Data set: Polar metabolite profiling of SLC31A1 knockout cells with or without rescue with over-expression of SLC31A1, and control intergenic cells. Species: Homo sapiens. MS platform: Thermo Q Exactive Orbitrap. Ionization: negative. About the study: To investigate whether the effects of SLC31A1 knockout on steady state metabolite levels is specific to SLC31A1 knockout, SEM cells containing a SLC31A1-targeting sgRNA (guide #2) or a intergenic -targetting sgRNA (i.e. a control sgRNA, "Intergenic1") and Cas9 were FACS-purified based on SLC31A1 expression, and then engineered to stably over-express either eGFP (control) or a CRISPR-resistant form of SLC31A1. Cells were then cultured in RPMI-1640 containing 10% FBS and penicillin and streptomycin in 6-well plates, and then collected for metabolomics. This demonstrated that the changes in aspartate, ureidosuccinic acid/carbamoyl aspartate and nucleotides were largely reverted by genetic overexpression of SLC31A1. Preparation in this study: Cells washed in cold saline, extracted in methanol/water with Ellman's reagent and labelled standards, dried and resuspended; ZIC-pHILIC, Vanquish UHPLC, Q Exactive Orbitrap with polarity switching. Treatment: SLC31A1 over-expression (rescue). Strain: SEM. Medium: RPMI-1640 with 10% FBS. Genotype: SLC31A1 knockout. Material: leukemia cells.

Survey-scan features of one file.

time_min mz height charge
9.81 172.025 3.8e5 -
9.81 152.035 3.5e5 -
9.81 383.084 3.2e5 -
9.83 174.031 1.7e6 -
9.83 397.115 8.7e5 1
9.83 146.093 6.7e5 -
9.83 288.918 6.3e5 -
9.83 229.959 5.6e5 -
9.83 153.031 4.7e5 -
9.83 146.035 4.4e5 -
9.83 276.073 4.2e5 -
9.83 315.069 3.5e5 -
9.83 257.091 3.5e5 -
9.83 278.046 3.5e5 -
9.83 138.002 3.3e5 -
9.86 659.233 7.3e5 -
9.86 204.005 5.3e5 -
9.86 128.040 4.2e5 -
9.86 488.163 4.1e5 -
9.86 534.162 3.4e5 1
9.86 146.026 3.3e5 -
9.89 114.020 3.4e6 -
9.89 168.028 3.3e6 -
9.89 78.959 3.2e6 -
9.89 122.985 2.8e6 -
9.89 280.036 2.7e6 1
9.89 156.030 2.2e6 -
9.89 154.028 2.1e6 -
9.89 147.043 2.0e6 -
9.89 88.040 1.6e6 -
9.89 220.032 1.5e6 -
9.89 351.094 1.3e6 1
9.89 114.056 1.2e6 -
9.89 290.052 1.2e6 -
9.89 181.014 9.0e5 -
9.89 175.038 8.9e5 -
9.89 95.962 8.8e5 -
9.89 201.052 8.0e5 -
9.89 427.126 7.5e5 1
9.89 167.035 6.6e5 -
9.89 159.030 5.8e5 -
9.89 337.094 5.7e5 -
9.89 365.125 4.9e5 -
9.89 228.064 4.8e5 -
9.89 842.296 4.6e5 -
9.89 512.178 3.9e5 -
9.89 578.032 3.4e5 -
9.89 349.019 3.3e5 -
9.89 107.067 3.2e5 -
9.89 878.310 3.1e5 -
9.90 695.245 1.4e6 1
9.90 331.056 5.3e5 -
9.91 146.040 3.4e6 -
9.91 152.012 1.8e6 -
9.91 174.033 1.6e6 -
9.91 174.049 1.5e6 -
9.91 277.085 6.4e5 1
9.91 548.192 6.2e5 1
9.91 181.992 5.4e5 -
9.91 131.083 4.7e5 -
9.91 130.087 4.4e5 -
9.91 317.112 4.1e5 -
9.91 173.979 4.0e5 -
9.91 142.051 3.6e5 -
9.91 213.017 3.5e5 -
9.94 186.041 2.0e6 -
9.94 115.004 1.9e6 -
9.94 112.040 9.9e5 -
9.94 128.030 5.2e5 -
9.94 186.026 4.9e5 -
9.94 381.543 3.8e5 -
9.97 134.046 3.1e6 -
9.97 131.035 1.3e6 -
9.97 273.966 1.2e6 -
9.97 352.997 1.2e6 1
9.97 162.041 1.1e6 -
9.97 228.052 5.6e5 -
9.97 262.057 5.3e5 -
9.97 306.065 4.9e5 -
9.97 275.125 4.8e5 -
9.97 308.062 4.3e5 -
9.97 102.020 4.2e5 -
9.97 184.002 3.8e5 -
9.97 869.186 3.2e5 -
9.98 335.043 2.9e6 1
9.98 686.122 2.3e6 1
9.98 334.059 1.1e6 -
9.98 334.047 7.6e5 -
9.98 231.062 5.4e5 -
9.98 251.004 3.8e5 -
9.99 291.084 2.0e6 1
9.99 247.046 1.8e6 -
9.99 190.036 9.6e5 -
9.99 356.993 5.9e5 -
9.99 343.091 5.7e5 -
9.99 192.051 5.0e5 -
9.99 122.991 4.6e5 -
9.99 100.040 4.4e5 -
9.99 220.046 4.2e5 -
9.99 203.020 4.0e5 -
